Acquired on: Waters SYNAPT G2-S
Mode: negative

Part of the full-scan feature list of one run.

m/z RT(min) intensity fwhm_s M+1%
762.535 10.58 6.4e2 16 -
901.501 10.58 5.4e2 14 -
297.243 10.60 4.6e3 5 -
592.361 10.60 3.9e3 5 -
532.339 10.60 2.8e3 5 -
843.463 10.60 2.3e3 16 55
749.570 10.60 1.9e3 41 -
907.519 10.60 1.1e3 7 -
850.447 10.60 1.0e3 11 -
888.452 10.60 1.0e3 48 90
878.495 10.60 7.9e2 8 -
279.163 10.60 6.0e2 15 -
889.474 10.60 5.9e2 8 -
876.487 10.62 2.3e3 29 -
269.248 10.62 2.0e3 7 -
926.522 10.62 1.2e3 30 -
275.168 10.62 9.8e2 53 -
844.510 10.62 9.0e2 16 -
964.502 10.62 8.3e2 6 -
902.504 10.62 7.0e2 7 -
872.567 10.62 5.4e2 8 -
844.492 10.62 5.3e2 15 -
638.366 10.66 1.3e3 10 -
810.516 10.66 8.7e2 9 -
537.328 10.68 4.7e3 4 -
541.269 10.68 4.3e3 7 30
552.366 10.68 3.2e3 4 -
897.489 10.68 2.9e3 10 68
491.322 10.68 2.5e3 4 -
492.345 10.68 2.5e3 7 42
474.316 10.68 2.4e3 7 -
255.233 10.68 2.2e3 4 -
441.219 10.68 2.0e3 6 42
474.254 10.68 1.8e3 8 -
786.515 10.68 1.0e3 9 64
613.198 10.68 9.3e2 7 -
571.211 10.68 6.2e2 7 -
474.236 10.70 1.3e3 6 -
474.124 10.70 1.2e3 7 -
969.550 10.70 9.3e2 9 60
474.181 10.70 9.1e2 9 -
443.235 10.70 8.1e2 9 -
1175.844 10.70 7.7e2 5 -
888.445 10.70 6.2e2 14 -
474.340 10.71 1.8e3 8 -
474.159 10.71 1.2e3 9 -
890.567 10.71 7.9e2 15 -
719.467 10.71 6.7e2 13 -
963.495 10.71 6.0e2 7 -
897.569 10.71 5.6e2 8 -
870.552 10.71 5.5e2 10 -
788.515 10.73 1.2e3 6 -
902.516 10.73 9.9e2 15 -
462.325 10.73 7.4e2 5 -
612.350 10.75 3.6e3 4 35
283.110 10.75 2.7e3 7 -
723.506 10.75 1.1e3 9 -
450.299 10.75 7.6e2 4 -
604.361 10.75 5.1e2 22 -
492.310 10.77 1.7e3 5 -
878.586 10.77 6.4e2 30 -
814.544 10.77 6.3e2 8 -
821.498 10.77 6.3e2 14 -
792.524 10.77 5.9e2 8 -
801.454 10.77 5.3e2 9 -
757.501 10.77 5.2e2 9 -
678.398 10.77 4.9e2 9 -
892.478 10.78 1.3e3 15 -
689.550 10.78 1.1e3 41 -
706.393 10.78 7.4e2 19 -
933.530 10.80 1.2e3 27 -
899.568 10.80 1.1e3 11 -
721.481 10.80 8.9e2 13 -
777.511 10.80 5.1e2 8 -
828.572 10.83 4.5e3 52 -
874.490 10.83 1.5e3 22 87
751.535 10.83 1.3e3 10 -
908.473 10.83 6.2e2 18 -
961.466 10.83 5.9e2 8 -
509.331 10.83 5.3e2 5 -
906.419 10.83 5.3e2 25 -
899.519 10.83 4.9e2 12 -
561.266 10.85 1.7e3 5 -
801.543 10.85 1.1e3 24 -
959.453 10.85 1.0e3 21 67
476.276 10.85 8.7e2 6 -
333.246 10.85 7.2e2 34 -
855.501 10.86 4.0e3 75 -
840.442 10.86 1.2e3 77 -
815.496 10.86 9.6e2 6 -
852.490 10.86 8.6e2 17 -
950.521 10.86 8.2e2 12 89
900.507 10.86 7.1e2 25 -
816.550 10.86 6.6e2 28 -
819.443 10.86 6.5e2 10 -
815.579 10.86 5.6e2 10 -
934.533 10.86 5.5e2 20 -
634.337 10.86 5.3e2 6 -
842.503 10.88 3.9e3 43 -
450.298 10.88 2.3e3 4 -
